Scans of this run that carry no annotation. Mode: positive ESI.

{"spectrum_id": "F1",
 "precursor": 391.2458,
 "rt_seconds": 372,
 "Mz": [169.0088, 243.0952, 245.1798, 307.1544, 313.0714, 324.0960, 326.0383, 331.0833, 339.1483, 341.0625, 356.0818, 359.0761, 360.0758, 363.1323, 373.0658, 373.0946, 374.0928, 388.7052, 389.1252, 389.1859, 389.2245, 391.2471],
 "int": [23, 11, 9, 11, 15, 10, 14, 10, 13, 12, 20, 53, 17, 11, 10, 13, 17, 10, 100, 9, 10, 72]}

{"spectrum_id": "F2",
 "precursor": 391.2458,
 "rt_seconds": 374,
 "Mz": [80.9485, 173.1318, 183.0378, 233.1243, 240.1096, 244.0933, 244.9864, 268.1287, 313.0818, 327.0832, 331.0874, 335.1211, 341.0689, 342.0698, 343.6946, 358.1053, 359.0735, 360.0246, 367.1215, 389.1214, 389.2349, 391.2481],
 "int": [10, 9, 7, 8, 10, 9, 8, 8, 19, 7, 20, 7, 11, 11, 12, 10, 24, 12, 9, 87, 9, 100]}

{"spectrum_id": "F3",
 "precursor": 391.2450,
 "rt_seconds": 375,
 "Mz": [133.0995, 134.0865, 158.9891, 159.1211, 183.0622, 227.0216, 238.0595, 253.1085, 273.0358, 316.0482, 331.0801, 332.0888, 342.0724, 348.1851, 356.0970, 359.0751, 365.7043, 372.7013, 374.0929, 380.7099, 389.1184, 391.2440],
 "int": [3, 3, 2, 2, 4, 2, 2, 3, 3, 3, 6, 2, 4, 3, 4, 5, 3, 2, 4, 2, 22, 100]}

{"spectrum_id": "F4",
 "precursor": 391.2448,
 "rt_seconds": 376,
 "Mz": [118.0014, 169.0144, 177.0389, 223.1212, 235.1661, 263.1484, 298.0526, 313.0713, 315.9385, 316.0559, 328.0912, 331.0800, 337.0779, 344.0996, 358.0074, 359.0836, 361.1234, 368.8571, 371.1438, 376.1243, 389.1227, 391.2448],
 "int": [2, 2, 2, 2, 2, 2, 2, 2, 2, 2, 2, 3, 2, 2, 2, 4, 2, 2, 2, 2, 24, 100]}

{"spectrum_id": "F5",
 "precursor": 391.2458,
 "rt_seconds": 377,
 "Mz": [107.0826, 169.0307, 183.0025, 261.0969, 281.0810, 284.0554, 284.1349, 297.0431, 306.1646, 313.0674, 321.0432, 331.0765, 341.1354, 345.0760, 350.1518, 356.0909, 359.0772, 375.1151, 389.1219, 389.2001, 389.2331, 391.2470],
 "int": [7, 8, 11, 10, 11, 8, 8, 7, 9, 7, 8, 27, 7, 13, 10, 9, 18, 8, 100, 8, 15, 98]}

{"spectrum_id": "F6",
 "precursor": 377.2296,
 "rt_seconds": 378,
 "Mz": [115.0346, 123.1015, 151.9688, 159.1158, 243.1190, 275.0244, 289.0623, 292.1195, 314.0206, 317.9460, 334.8995, 341.0551, 342.0759, 348.9460, 361.1398, 375.2131, 377.2306],
 "int": [2, 2, 3, 2, 2, 3, 4, 3, 2, 2, 2, 3, 3, 4, 3, 11, 100]}

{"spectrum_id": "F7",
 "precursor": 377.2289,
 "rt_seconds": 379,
 "Mz": [135.0390, 157.1229, 187.1459, 262.1105, 270.0444, 282.9726, 290.9363, 303.9084, 305.1521, 315.0874, 319.1988, 319.2335, 327.1201, 329.0255, 342.0747, 345.0584, 359.0773, 361.0870, 375.0977, 375.2107, 375.2863, 377.2303],
 "int": [9, 19, 9, 10, 7, 7, 8, 6, 6, 9, 8, 7, 7, 7, 7, 5, 6, 5, 11, 7, 7, 100]}

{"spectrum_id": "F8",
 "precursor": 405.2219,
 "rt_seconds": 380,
 "Mz": [88.0746, 165.0458, 175.0218, 215.0139, 223.0914, 226.0190, 230.9425, 247.0776, 255.1538, 273.0934, 283.0626, 285.0996, 300.1063, 329.0510, 333.1743, 341.1707, 373.0847, 387.1780, 387.2124, 396.6981, 403.1035, 405.2209],
 "int": [10, 10, 7, 6, 6, 7, 8, 11, 11, 16, 12, 10, 12, 10, 12, 11, 7, 10, 7, 7, 9, 100]}

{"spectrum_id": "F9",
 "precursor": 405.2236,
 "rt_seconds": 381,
 "Mz": [128.9506, 177.0565, 189.0696, 193.1230, 229.0674, 231.1080, 231.9787, 233.2650, 234.9998, 236.8958, 248.0099, 313.0727, 340.7079, 349.1860, 360.9445, 375.6951, 387.2180, 388.1155, 388.2221, 398.2273, 403.1283, 405.2236],
 "int": [7, 9, 12, 14, 7, 9, 11, 13, 13, 10, 11, 8, 14, 9, 8, 10, 15, 15, 13, 16, 17, 100]}

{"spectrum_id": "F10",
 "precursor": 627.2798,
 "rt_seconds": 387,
 "Mz": [268.9529, 279.1415, 306.0691, 323.1321, 324.1093, 367.2657, 383.0989, 404.1733, 405.6992, 436.2711, 438.0381, 439.3027, 443.2874, 478.6506, 507.2277, 567.2513, 575.1176, 605.2932, 607.0790, 611.3088, 625.3900, 627.2805],
 "int": [8, 6, 7, 10, 7, 9, 8, 7, 7, 10, 10, 6, 6, 10, 9, 8, 7, 7, 6, 8, 30, 100]}

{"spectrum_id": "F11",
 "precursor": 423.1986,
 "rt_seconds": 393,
 "Mz": [156.0316, 175.1007, 199.1303, 217.1051, 232.0947, 253.0344, 260.1298, 265.1367, 290.1135, 305.0095, 311.0453, 320.9375, 333.1541, 338.0731, 351.0374, 391.1026, 395.1616, 405.2009, 405.2386, 407.3221, 412.7178, 423.1945],
 "int": [8, 9, 9, 8, 6, 9, 7, 8, 8, 6, 7, 8, 7, 8, 8, 6, 10, 6, 6, 10, 9, 100]}

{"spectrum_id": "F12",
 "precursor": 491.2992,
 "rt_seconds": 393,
 "Mz": [165.0868, 233.1794, 399.0458, 482.4310, 489.3381],
 "int": [5, 5, 4, 4, 100]}

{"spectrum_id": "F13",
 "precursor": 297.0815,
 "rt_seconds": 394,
 "Mz": [209.0103, 210.9938, 223.0125, 225.0421, 226.0467, 227.0182, 241.0303, 248.9816, 248.9984, 261.0070, 265.0211, 266.9988, 267.9994, 268.9948, 281.0512, 281.1151, 282.0544, 283.0302, 284.0287, 285.0115, 285.0304, 297.0811],
 "int": [12, 6, 6, 42, 7, 18, 5, 10, 8, 5, 14, 70, 7, 11, 26, 5, 15, 100, 19, 6, 7, 12]}

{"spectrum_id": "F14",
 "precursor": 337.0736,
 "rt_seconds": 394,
 "Mz": [80.9483, 141.0690, 149.0124, 186.0413, 192.0811, 211.0092, 219.0928, 224.0639, 226.0617, 227.0348, 233.0171, 245.9656, 269.9928, 273.1808, 281.0443, 297.1054, 299.0688, 300.0207, 300.0606, 302.0592, 319.0349, 337.0734],
 "int": [3, 3, 3, 3, 3, 2, 2, 4, 3, 11, 3, 3, 2, 4, 2, 3, 5, 5, 3, 6, 3, 100]}

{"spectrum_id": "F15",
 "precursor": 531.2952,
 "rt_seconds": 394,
 "Mz": [89.0606, 99.0436, 120.0889, 121.0622, 275.1345, 301.1424, 303.1463, 303.1912, 331.1932, 344.2268, 374.7044, 389.0708, 403.2356, 447.2325, 473.2696, 474.7194, 485.6582, 515.3641, 517.3790, 523.2195, 529.3032, 531.2903],
 "int": [5, 5, 6, 5, 6, 5, 6, 4, 8, 5, 6, 5, 4, 6, 5, 5, 5, 17, 6, 5, 6, 100]}

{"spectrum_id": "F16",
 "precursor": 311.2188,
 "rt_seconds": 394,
 "Mz": [152.1135, 166.0744, 180.9803, 183.0986, 186.0255, 190.9989, 193.0798, 195.0984, 207.0310, 209.0107, 217.0610, 223.0616, 225.0403, 227.0255, 228.9957, 238.1630, 266.9962, 281.0497, 283.0208, 291.1983, 293.2124, 299.0620],
 "int": [7, 7, 7, 12, 8, 13, 8, 8, 14, 28, 9, 24, 100, 21, 7, 7, 11, 9, 22, 15, 24, 16]}

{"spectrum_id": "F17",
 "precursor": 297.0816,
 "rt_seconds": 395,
 "Mz": [192.9705, 195.0031, 205.0142, 209.0149, 223.0231, 225.0432, 226.0523, 227.0323, 228.0227, 228.9993, 248.9919, 265.0169, 266.9978, 267.1682, 268.0021, 268.9997, 281.0509, 282.0499, 283.0302, 284.0281, 285.0234, 297.0787],
 "int": [6, 6, 6, 12, 10, 59, 5, 7, 5, 13, 7, 28, 71, 5, 18, 8, 42, 15, 100, 26, 7, 22]}

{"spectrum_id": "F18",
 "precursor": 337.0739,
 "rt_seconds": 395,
 "Mz": [99.0790, 114.9511, 119.0884, 145.0438, 151.0101, 167.0201, 178.1342, 183.1435, 208.0495, 217.0427, 224.0647, 227.0459, 228.0380, 232.0363, 241.0227, 279.1513, 297.0945, 299.0625, 301.0418, 301.0657, 319.1974, 337.0739],
 "int": [3, 3, 2, 3, 3, 2, 2, 3, 2, 2, 3, 5, 4, 3, 4, 2, 2, 4, 2, 5, 2, 100]}

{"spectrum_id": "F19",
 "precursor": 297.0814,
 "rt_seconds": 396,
 "Mz": [87.0435, 113.0992, 142.0630, 190.9997, 207.0307, 209.0123, 221.1965, 223.0253, 225.0422, 226.0114, 226.0399, 229.0038, 237.0207, 248.9880, 265.0218, 266.9993, 268.0020, 281.0528, 283.0247, 283.1639, 284.0289, 285.0189],
 "int": [15, 13, 22, 13, 20, 29, 13, 28, 100, 20, 67, 13, 16, 24, 25, 67, 29, 44, 91, 13, 38, 39]}

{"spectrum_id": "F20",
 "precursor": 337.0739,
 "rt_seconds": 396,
 "Mz": [80.9479, 127.0744, 222.1187, 225.0452, 227.0404, 229.0539, 246.9734, 247.0588, 259.1549, 269.9903, 292.8896, 299.0173, 299.0561, 315.0412, 320.1791, 337.0726],
 "int": [8, 5, 4, 3, 4, 4, 4, 2, 4, 3, 2, 3, 6, 3, 9, 100]}

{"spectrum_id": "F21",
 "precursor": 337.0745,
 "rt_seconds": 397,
 "Mz": [106.0417, 158.1067, 182.9866, 186.0335, 188.0253, 214.9201, 218.9928, 225.0474, 239.0315, 243.0581, 245.0791, 252.8869, 275.0871, 281.1067, 283.0023, 283.9667, 299.0544, 301.0767, 317.2021, 335.1812, 335.2006, 337.0757],
 "int": [8, 4, 5, 7, 5, 4, 5, 3, 7, 3, 6, 4, 3, 7, 3, 5, 5, 5, 5, 4, 4, 100]}

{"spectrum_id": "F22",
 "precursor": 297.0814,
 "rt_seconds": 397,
 "Mz": [105.0325, 149.1308, 163.1487, 164.9467, 174.0308, 190.9981, 221.0026, 225.0191, 225.0401, 227.0166, 247.0098, 265.0181, 266.9992, 267.9953, 281.0484, 282.0424, 283.0316, 284.0317],
 "int": [32, 29, 24, 24, 44, 24, 33, 38, 52, 43, 40, 94, 87, 38, 60, 32, 92, 100]}

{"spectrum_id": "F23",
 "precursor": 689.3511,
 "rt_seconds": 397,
 "Mz": [97.0661, 101.0601, 157.0816, 209.1187, 223.0639, 223.0864, 235.1083, 240.9903, 277.2226, 281.1760, 465.2102, 469.3200, 500.6929, 514.9508, 517.2677, 541.3550, 541.4195, 576.1071, 586.5132, 618.9994, 661.7140, 689.3545],
 "int": [8, 11, 6, 10, 8, 10, 7, 7, 8, 8, 40, 8, 7, 13, 8, 6, 7, 7, 9, 7, 6, 100]}

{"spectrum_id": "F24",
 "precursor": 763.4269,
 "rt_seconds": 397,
 "Mz": [89.0584, 241.0456, 285.1667, 314.1081, 339.1617, 346.9916, 369.7788, 374.1211, 383.1148, 410.1847, 521.1935, 544.3585, 545.7730, 549.1823, 551.1918, 639.3483, 693.4670, 709.2034, 744.2468, 760.4221, 761.2374, 763.4265],
 "int": [8, 7, 8, 7, 7, 7, 8, 7, 13, 7, 8, 10, 10, 7, 8, 7, 7, 7, 7, 10, 15, 100]}

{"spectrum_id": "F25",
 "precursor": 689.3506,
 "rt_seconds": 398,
 "Mz": [133.1001, 147.0987, 185.0810, 227.0541, 247.1318, 279.1644, 281.1760, 285.0931, 285.1862, 303.1614, 360.1234, 381.2849, 389.0634, 404.1186, 465.2085, 466.2216, 487.3018, 495.2400, 561.3978, 590.7622, 686.3507, 689.3520],
 "int": [3, 3, 3, 3, 3, 4, 3, 3, 3, 4, 3, 4, 3, 3, 15, 3, 3, 3, 4, 3, 5, 100]}

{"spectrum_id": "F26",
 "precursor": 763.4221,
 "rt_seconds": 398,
 "Mz": [91.0429, 243.0926, 311.9319, 353.1631, 360.1817, 369.8739, 370.3184, 398.1932, 407.2365, 432.1509, 448.5043, 453.6720, 521.1834, 522.1861, 526.1724, 526.3632, 556.0716, 587.2827, 661.2375, 759.4848, 760.4518, 763.4249],
 "int": [13, 13, 11, 11, 11, 12, 12, 13, 13, 12, 13, 11, 12, 12, 11, 11, 11, 12, 14, 13, 15, 100]}

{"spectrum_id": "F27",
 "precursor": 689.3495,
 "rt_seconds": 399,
 "Mz": [95.0499, 99.9879, 102.0674, 149.0927, 195.1222, 262.1431, 282.1685, 335.1495, 345.1264, 352.2936, 356.1331, 391.2100, 393.2622, 465.2125, 467.2095, 471.0025, 526.5110, 530.7620, 628.3232, 647.1466, 671.5049, 689.3509],
 "int": [5, 4, 6, 4, 5, 3, 5, 4, 5, 3, 5, 3, 5, 4, 4, 5, 4, 4, 4, 6, 4, 100]}

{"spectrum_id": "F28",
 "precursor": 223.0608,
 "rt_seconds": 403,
 "Mz": [84.9583, 113.0604, 145.0628, 148.9001, 165.1293, 175.0640, 179.0601, 188.0672, 194.0571, 207.0302, 216.9647, 223.0610],
 "int": [42, 40, 54, 48, 38, 58, 44, 22, 44, 56, 30, 100]}

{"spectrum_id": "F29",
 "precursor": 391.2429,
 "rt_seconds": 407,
 "Mz": [133.0874, 147.0836, 149.0051, 195.1364, 224.1742, 226.0477, 268.1313, 285.0995, 285.1569, 287.0898, 303.1125, 309.0973, 313.0475, 313.9724, 349.1612, 350.1655, 356.0872, 359.0404, 366.9666, 389.1191, 389.1935, 391.2445],
 "int": [9, 9, 8, 9, 11, 8, 9, 14, 11, 8, 10, 9, 9, 11, 13, 12, 13, 9, 13, 22, 17, 100]}

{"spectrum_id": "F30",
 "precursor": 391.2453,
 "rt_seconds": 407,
 "Mz": [185.0829, 199.1243, 215.0546, 224.9885, 226.0934, 239.0997, 243.0229, 249.0795, 280.9585, 312.9533, 333.9438, 349.1759, 350.1678, 356.0812, 373.1045, 373.2024, 373.2705, 375.0962, 382.2151, 389.1230, 389.2007, 391.2470],
 "int": [6, 6, 5, 6, 7, 7, 6, 6, 6, 7, 7, 15, 6, 7, 7, 7, 6, 6, 9, 26, 7, 100]}

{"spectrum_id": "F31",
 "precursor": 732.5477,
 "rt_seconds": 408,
 "Mz": [93.0705, 113.9638, 117.0893, 118.0945, 140.0629, 153.0048, 173.0870, 175.1332, 177.1157, 219.1261, 241.1090, 291.1988, 309.2417, 378.1509, 432.7345, 479.7643, 503.7927, 557.3433, 564.8691, 635.4038, 729.4751, 732.5574],
 "int": [25, 23, 29, 27, 37, 23, 22, 40, 26, 25, 21, 26, 23, 27, 23, 25, 24, 26, 27, 24, 22, 100]}

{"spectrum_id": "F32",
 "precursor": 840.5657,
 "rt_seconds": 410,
 "Mz": [89.0579, 133.0849, 142.0283, 177.1052, 177.1195, 202.1282, 233.1990, 263.1985, 291.1962, 333.1718, 349.1703, 377.1870, 397.2531, 444.2809, 507.2612, 541.3127, 612.3897, 699.1891, 699.5330, 808.0095, 823.5555, 840.5623],
 "int": [30, 42, 23, 17, 18, 20, 19, 21, 24, 25, 20, 16, 18, 19, 19, 16, 17, 18, 28, 21, 24, 100]}

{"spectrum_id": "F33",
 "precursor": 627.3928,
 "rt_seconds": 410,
 "Mz": [113.0634, 175.1319, 213.0981, 233.0766, 283.1204, 291.2179, 295.9598, 315.1593, 315.1956, 331.1491, 333.1723, 349.1131, 351.1803, 352.2077, 407.2361, 419.2151, 476.7176, 548.2300, 575.3336, 610.3833, 612.3979, 625.3890],
 "int": [10, 17, 11, 11, 9, 11, 9, 43, 11, 9, 77, 11, 35, 10, 18, 9, 25, 12, 9, 17, 11, 100]}

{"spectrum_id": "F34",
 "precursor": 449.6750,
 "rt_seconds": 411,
 "Mz": [77.0354, 84.0425, 130.0493, 147.0813, 170.0262, 177.0340, 210.2314, 222.1443, 237.0683, 243.0426, 244.0440, 252.0983, 282.1054, 289.0463, 293.2030, 411.1544, 412.1559, 412.6579, 417.1634, 440.6694, 441.1631, 449.6749],
 "int": [6, 15, 74, 9, 10, 20, 7, 7, 10, 10, 11, 11, 8, 9, 7, 7, 8, 8, 7, 7, 25, 100]}

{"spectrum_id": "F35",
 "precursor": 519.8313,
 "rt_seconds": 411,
 "Mz": [89.0610, 131.0694, 133.0853, 148.0851, 177.1119, 188.1014, 217.1053, 221.1382, 232.1275, 252.1742, 254.1419, 259.2094, 323.7433, 333.1912, 349.1633, 371.2312, 391.2110, 393.2135, 451.2252, 471.7406, 498.4950, 508.8373],
 "int": [24, 18, 100, 13, 39, 38, 13, 25, 25, 14, 31, 17, 17, 14, 16, 13, 19, 14, 15, 14, 19, 16]}

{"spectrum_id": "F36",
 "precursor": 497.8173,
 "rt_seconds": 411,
 "Mz": [89.0594, 133.0841, 144.0764, 155.1015, 177.1140, 188.1027, 191.1077, 199.0937, 210.1117, 221.1410, 233.1259, 251.0788, 254.1295, 259.2079, 265.1675, 283.1706, 327.2008, 348.2177, 433.1907, 437.2392, 451.2376, 481.2539],
 "int": [94, 100, 24, 39, 33, 78, 30, 33, 35, 32, 26, 35, 25, 38, 46, 36, 27, 52, 26, 39, 30, 27]}

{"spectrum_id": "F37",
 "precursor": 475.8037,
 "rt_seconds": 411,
 "Mz": [88.0463, 89.0569, 133.0837, 145.0625, 199.1234, 207.0517, 221.1463, 232.1329, 233.1877, 243.1532, 261.0123, 290.1684, 305.1469, 345.7332, 346.1549, 349.1851, 419.2258, 419.3409, 445.2768, 456.2987, 459.2817, 465.3086],
 "int": [26, 40, 100, 30, 51, 30, 38, 56, 26, 38, 32, 38, 51, 59, 34, 47, 30, 28, 35, 39, 35, 30]}

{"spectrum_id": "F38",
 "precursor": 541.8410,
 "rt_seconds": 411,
 "Mz": [80.0585, 87.0407, 89.0593, 90.0604, 133.0844, 144.0756, 155.0980, 166.0893, 177.1111, 188.0979, 199.1248, 210.1136, 221.1387, 232.1261, 243.1497, 265.1678, 276.1586, 298.1698, 348.2170, 481.2388, 525.2789, 533.3405],
 "int": [22, 19, 100, 25, 87, 29, 18, 33, 92, 27, 20, 40, 18, 28, 32, 25, 36, 18, 19, 22, 35, 35]}

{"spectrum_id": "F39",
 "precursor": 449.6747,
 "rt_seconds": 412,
 "Mz": [76.0404, 84.0439, 85.0448, 130.0486, 131.0521, 156.0645, 177.0339, 243.0470, 252.0962, 274.1087, 282.1111, 369.1353, 412.1609, 412.6573, 413.1692, 418.1517, 418.6516, 420.1606, 433.6608, 441.1594, 441.6648, 449.6751],
 "int": [10, 17, 3, 60, 7, 4, 9, 4, 8, 5, 9, 6, 9, 5, 4, 6, 4, 3, 6, 15, 6, 100]}

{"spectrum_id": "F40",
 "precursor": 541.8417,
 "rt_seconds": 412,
 "Mz": [87.0459, 89.0587, 90.0622, 133.0825, 177.1107, 188.1005, 221.1355, 243.1553, 258.1872, 276.1525, 295.6964, 298.1628, 305.1559, 315.7148, 437.2343, 481.2532, 507.9949, 520.3365, 522.3370, 530.8481, 531.3615, 539.8548],
 "int": [50, 87, 46, 82, 80, 55, 93, 100, 42, 53, 39, 43, 50, 44, 75, 46, 48, 44, 50, 44, 41, 48]}

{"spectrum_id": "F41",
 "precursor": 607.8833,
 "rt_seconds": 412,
 "Mz": [89.0597, 133.0881, 134.0838, 166.0916, 173.0943, 175.0961, 177.1095, 221.1340, 265.1643, 320.1781, 325.1743, 348.7188, 432.2702, 437.2262, 569.3039, 596.8840, 597.3795, 597.8987, 599.3664, 605.4073, 605.9144, 607.8775],
 "int": [86, 64, 28, 38, 37, 37, 90, 36, 30, 26, 28, 29, 28, 33, 46, 26, 46, 38, 77, 57, 50, 100]}

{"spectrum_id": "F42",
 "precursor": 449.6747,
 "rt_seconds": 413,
 "Mz": [84.0437, 130.0481, 155.0810, 177.0326, 219.0593, 243.0518, 251.1252, 252.0953, 334.1380, 385.1474, 409.1527, 411.1110, 412.1554, 418.1530, 418.6566, 420.1670, 433.1538, 433.6602, 434.1627, 441.1773, 441.6558, 449.6762],
 "int": [16, 59, 5, 12, 6, 5, 7, 17, 6, 6, 5, 5, 9, 7, 8, 9, 5, 6, 13, 8, 9, 100]}

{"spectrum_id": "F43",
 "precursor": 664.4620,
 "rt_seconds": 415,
 "Mz": [81.0699, 89.0629, 99.0438, 131.0658, 221.1432, 233.1911, 243.1511, 247.0555, 275.2082, 309.9929, 348.1678, 455.1771, 517.2171, 535.3144, 566.4792, 578.9836, 643.2031, 648.4590, 661.2181, 662.4682, 662.6094, 664.4580],
 "int": [13, 14, 14, 16, 13, 24, 17, 12, 11, 11, 14, 25, 16, 22, 17, 13, 25, 17, 15, 13, 17, 100]}

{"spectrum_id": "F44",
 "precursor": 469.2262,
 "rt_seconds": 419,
 "Mz": [130.0446, 229.1385, 264.1088, 281.1005, 285.1008, 288.8848, 299.1159, 322.1191, 324.1135, 331.1197, 332.1684, 333.1700, 375.9709, 426.1489, 452.3148, 460.2223, 460.7311, 461.2229, 461.7273, 466.2715, 466.3072, 469.2193],
 "int": [12, 14, 17, 19, 18, 13, 14, 42, 21, 19, 12, 14, 14, 16, 15, 100, 60, 28, 25, 19, 18, 25]}

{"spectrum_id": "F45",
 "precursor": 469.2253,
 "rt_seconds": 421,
 "Mz": [84.0454, 133.0892, 234.1462, 276.1617, 281.1098, 289.0416, 299.1021, 322.1142, 331.1255, 359.1945, 369.9938, 412.7323, 417.6937, 423.2008, 448.6641, 460.2171, 460.7240, 461.2234, 461.7376, 462.2227, 463.1551, 469.2253],
 "int": [12, 14, 13, 12, 16, 12, 19, 59, 21, 13, 11, 13, 13, 14, 13, 100, 75, 15, 15, 18, 12, 28]}

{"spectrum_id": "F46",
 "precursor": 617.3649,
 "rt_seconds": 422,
 "Mz": [89.0574, 117.1056, 121.1043, 150.0663, 165.0905, 220.9338, 232.1736, 233.1883, 273.0651, 307.1486, 309.1945, 333.1703, 339.1336, 350.2465, 413.1622, 417.9019, 462.5514, 556.1921, 596.0667, 603.3989, 614.3380, 617.3641],
 "int": [10, 10, 12, 13, 15, 11, 11, 28, 19, 12, 13, 22, 11, 13, 11, 15, 12, 11, 14, 33, 16, 100]}

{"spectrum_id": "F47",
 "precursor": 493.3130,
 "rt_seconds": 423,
 "Mz": [90.0601, 133.1046, 148.1118, 159.0812, 177.1068, 181.1118, 207.1333, 243.0961, 261.0076, 281.1740, 288.9350, 333.2130, 371.0065, 381.1628, 382.9617, 404.1289, 441.3011, 448.2218, 455.3961, 483.2331, 491.7428, 493.3159],
 "int": [7, 15, 7, 11, 9, 11, 14, 11, 11, 8, 8, 12, 16, 10, 11, 8, 8, 9, 14, 9, 10, 100]}

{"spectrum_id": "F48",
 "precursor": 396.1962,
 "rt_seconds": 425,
 "Mz": [159.0164, 199.1101, 263.0956, 266.1629, 272.1535, 274.1059, 275.1657, 281.1051, 281.1604, 283.0912, 299.1146, 306.1732, 338.1494, 347.1644, 347.6681, 353.1036, 355.1514, 355.1886, 367.1751, 372.1183, 387.1873, 396.1977],
 "int": [8, 8, 10, 9, 100, 14, 15, 16, 19, 10, 26, 12, 9, 59, 27, 14, 36, 8, 37, 9, 8, 61]}

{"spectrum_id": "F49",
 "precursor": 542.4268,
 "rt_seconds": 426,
 "Mz": [99.0790, 111.1217, 117.0900, 141.0717, 150.0642, 175.1327, 177.0030, 177.1003, 222.1539, 277.2151, 291.1944, 293.1087, 293.1536, 307.2128, 342.8425, 380.9317, 436.2633, 498.4836, 508.0006, 525.3887, 539.1226, 542.4262],
 "int": [8, 10, 25, 9, 8, 19, 10, 10, 9, 11, 15, 8, 10, 13, 10, 9, 10, 23, 12, 21, 9, 100]}

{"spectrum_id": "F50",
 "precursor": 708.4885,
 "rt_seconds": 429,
 "Mz": [91.0554, 117.0957, 161.0833, 209.1148, 234.1920, 248.0316, 266.1483, 273.1328, 360.9627, 361.2149, 375.2317, 515.2727, 561.1709, 568.6237, 579.3322, 598.0071, 602.6642, 635.1975, 638.6054, 653.0082, 691.4719, 708.4925],
 "int": [7, 12, 9, 7, 8, 10, 9, 7, 10, 9, 10, 11, 8, 8, 13, 22, 10, 8, 11, 9, 17, 100]}

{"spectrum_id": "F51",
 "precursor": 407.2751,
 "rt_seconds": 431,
 "Mz": [91.0523, 95.0877, 185.9937, 231.0071, 233.0921, 234.1770, 285.0917, 293.1387, 296.9516, 305.9825, 309.1685, 317.1506, 318.0708, 337.2020, 349.1325, 355.6983, 357.0636, 364.9617, 385.1495, 393.2547, 405.2570, 407.2730],
 "int": [6, 10, 9, 12, 7, 10, 8, 6, 6, 12, 8, 7, 6, 9, 9, 8, 7, 7, 6, 6, 100, 90]}

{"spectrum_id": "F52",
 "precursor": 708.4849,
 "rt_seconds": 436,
 "Mz": [89.0583, 149.0990, 166.0863, 167.0207, 171.0782, 175.1032, 233.1895, 233.2208, 234.1903, 277.2082, 279.0760, 283.1770, 291.1880, 299.1405, 327.8967, 402.8798, 413.3841, 525.3794, 527.0396, 691.4592, 692.4965, 708.4948],
 "int": [12, 8, 9, 10, 9, 10, 15, 9, 13, 21, 10, 10, 11, 8, 10, 9, 12, 10, 10, 10, 14, 100]}

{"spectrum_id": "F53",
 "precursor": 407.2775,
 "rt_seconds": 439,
 "Mz": [97.0682, 164.0151, 237.1178, 251.0773, 302.2124, 303.0606, 309.0226, 312.8710, 320.9058, 343.1608, 345.2705, 360.9670, 361.1822, 373.0718, 379.1561, 405.2568, 407.2757],
 "int": [8, 9, 4, 6, 11, 5, 5, 9, 10, 6, 5, 4, 7, 10, 6, 71, 100]}

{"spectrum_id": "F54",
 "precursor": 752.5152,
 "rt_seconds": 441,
 "Mz": [89.0624, 121.0639, 133.0766, 150.0788, 173.0469, 177.1299, 223.1355, 233.1903, 243.1535, 277.2198, 281.1791, 323.1895, 420.2219, 434.1721, 454.1356, 477.7564, 509.6779, 571.3975, 573.1310, 735.4673, 735.5001, 752.5227],
 "int": [18, 13, 11, 11, 11, 15, 13, 18, 12, 19, 13, 13, 12, 11, 11, 12, 15, 12, 15, 12, 15, 100]}

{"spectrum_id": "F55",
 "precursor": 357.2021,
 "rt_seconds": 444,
 "Mz": [95.0248, 95.0982, 99.9875, 121.0617, 147.0380, 177.1141, 217.0859, 223.0366, 227.1282, 251.0191, 263.0724, 265.2483, 274.2244, 275.1994, 292.1577, 297.2812, 326.9861, 337.2137, 355.1565, 357.2008],
 "int": [5, 7, 4, 3, 7, 7, 6, 7, 12, 6, 7, 7, 6, 5, 7, 7, 5, 4, 3, 100]}

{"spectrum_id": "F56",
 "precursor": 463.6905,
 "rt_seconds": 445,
 "Mz": [84.0429, 130.0476, 156.0643, 177.0313, 252.0938, 296.1203, 335.2545, 383.1601, 383.6553, 402.1460, 426.1785, 426.6781, 427.1741, 432.1758, 445.1967, 447.6737, 455.1764, 455.6755, 459.2224, 460.2126, 461.2155, 463.6890],
 "int": [21, 52, 11, 11, 12, 18, 11, 14, 9, 15, 28, 16, 16, 12, 10, 15, 26, 10, 21, 15, 14, 100]}

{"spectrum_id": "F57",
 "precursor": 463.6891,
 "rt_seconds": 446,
 "Mz": [84.0439, 121.0980, 130.0467, 131.0538, 149.0163, 155.0822, 177.0323, 223.1216, 239.1525, 252.0978, 257.1158, 285.1039, 296.1206, 402.1909, 402.6631, 425.1732, 426.1760, 426.6951, 443.2020, 455.1752, 461.2310, 463.6900],
 "int": [54, 18, 100, 42, 20, 21, 38, 20, 30, 35, 19, 19, 21, 21, 27, 28, 57, 22, 19, 31, 34, 70]}

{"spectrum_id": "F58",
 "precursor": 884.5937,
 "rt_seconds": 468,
 "Mz": [87.0437, 89.0605, 119.0529, 141.0550, 147.0743, 187.1301, 199.0922, 233.1830, 246.1079, 262.9770, 305.2547, 339.1789, 502.0506, 540.4160, 558.1605, 581.3317, 623.4333, 632.8300, 801.3514, 868.5508, 882.4260, 884.5918],
 "int": [15, 11, 8, 10, 7, 6, 8, 8, 6, 6, 6, 5, 6, 7, 8, 6, 7, 9, 6, 7, 6, 100]}

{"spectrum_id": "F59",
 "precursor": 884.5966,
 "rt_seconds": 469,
 "Mz": [89.0606, 107.0860, 133.0849, 137.1087, 151.0792, 177.1139, 183.1350, 199.0934, 209.1248, 233.1929, 277.2195, 306.8890, 321.2192, 323.2166, 347.2664, 375.1976, 394.1784, 430.2018, 557.9476, 717.3463, 867.5695, 884.5938],
 "int": [15, 6, 17, 6, 7, 12, 8, 7, 9, 9, 10, 8, 10, 6, 9, 7, 8, 7, 6, 7, 10, 100]}

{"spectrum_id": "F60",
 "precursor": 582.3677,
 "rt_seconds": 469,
 "Mz": [127.0360, 127.0676, 171.0616, 218.0723, 232.0900, 243.1184, 265.1691, 277.2059, 288.1602, 292.9243, 301.1276, 304.1919, 331.1738, 346.0956, 358.8669, 405.1876, 538.5681, 562.3931, 578.4331, 579.4237, 580.2879, 582.3674],
 "int": [5, 2, 3, 2, 4, 5, 2, 2, 3, 2, 2, 2, 3, 2, 2, 3, 2, 2, 2, 4, 2, 100]}

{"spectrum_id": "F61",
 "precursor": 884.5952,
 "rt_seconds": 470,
 "Mz": [119.0479, 121.0600, 133.0896, 142.0290, 149.0942, 233.1929, 234.1940, 257.1560, 269.1097, 277.2122, 284.1428, 290.9866, 321.2492, 361.2374, 416.3197, 435.0330, 606.2330, 626.3922, 812.4354, 867.5511, 881.1132, 884.6000],
 "int": [5, 5, 9, 6, 6, 15, 6, 5, 6, 6, 7, 6, 5, 5, 9, 6, 7, 5, 5, 8, 10, 100]}

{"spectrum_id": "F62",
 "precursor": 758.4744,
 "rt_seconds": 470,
 "Mz": [87.0378, 89.0612, 136.1089, 243.1186, 259.1234, 270.1844, 276.1246, 279.1651, 280.9998, 315.1687, 361.2420, 372.0055, 419.2310, 425.0159, 435.2257, 479.2451, 507.2887, 511.7505, 597.3277, 754.5279, 755.5504, 758.4734],
 "int": [3, 4, 2, 4, 3, 2, 2, 2, 2, 3, 3, 2, 3, 3, 3, 4, 3, 2, 3, 4, 3, 100]}

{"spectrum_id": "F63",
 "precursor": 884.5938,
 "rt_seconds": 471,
 "Mz": [89.0630, 90.0618, 115.0603, 133.0831, 147.1195, 179.1168, 209.1163, 221.1404, 233.1917, 234.2246, 247.1555, 259.2064, 277.2140, 319.2393, 361.2535, 362.2405, 401.8942, 542.8436, 610.1404, 808.2155, 867.5664, 884.5954],
 "int": [17, 14, 11, 37, 14, 19, 16, 19, 22, 14, 10, 11, 53, 13, 14, 14, 12, 11, 12, 11, 30, 100]}

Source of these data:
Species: Citrus sinensis
Acquired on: maXis 4G
Extract: ethanol (100%)
Material: leaf
Title: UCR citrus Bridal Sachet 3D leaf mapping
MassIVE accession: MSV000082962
